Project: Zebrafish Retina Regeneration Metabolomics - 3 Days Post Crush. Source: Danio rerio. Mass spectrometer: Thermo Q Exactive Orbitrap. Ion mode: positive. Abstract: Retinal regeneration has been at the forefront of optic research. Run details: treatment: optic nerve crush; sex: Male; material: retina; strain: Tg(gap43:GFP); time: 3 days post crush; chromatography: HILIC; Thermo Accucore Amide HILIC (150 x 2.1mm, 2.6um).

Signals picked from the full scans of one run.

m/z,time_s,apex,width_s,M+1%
223.989,507,3.3e5,7,-
192.062,507,3.0e5,9,-
94.046,507,2.7e5,9,-
310.037,507,2.5e5,10,26
68.983,507,2.3e5,8,-
225.052,507,1.8e5,14,-
114.004,507,1.8e5,9,-
268.960,507,1.5e5,9,-
155.030,507,1.4e5,8,-
86.993,507,1.4e5,8,-
161.980,507,1.3e5,12,-
203.007,508,3.0e5,13,16
333.053,508,2.0e5,9,-
293.971,508,1.4e5,9,-
93.045,512,1.8e5,10,-
357.249,513,1.2e6,12,21
246.033,514,4.0e5,17,12
242.642,515,1.8e6,10,23
276.023,515,4.4e5,19,13
179.627,515,1.3e5,7,-
156.080,516,1.6e6,16,3
333.115,516,3.6e5,19,-
298.005,516,2.2e5,15,-
431.092,516,1.7e5,12,-
189.160,517,2.7e6,18,11
79.022,517,1.1e6,4,-
156.097,517,2.9e5,9,-
114.066,518,1.2e6,8,-
288.289,518,2.6e5,322,22
355.097,518,2.1e5,13,-
156.025,518,1.9e5,7,-
453.074,518,1.5e5,10,-
175.119,519,3.5e5,38,-
233.149,519,2.7e5,15,-
324.125,519,2.3e5,20,-
194.033,519,1.6e5,24,-
156.056,520,2.2e5,22,-
156.128,520,1.7e5,15,-
123.079,520,1.7e5,29,-
261.037,521,1.1e6,25,-
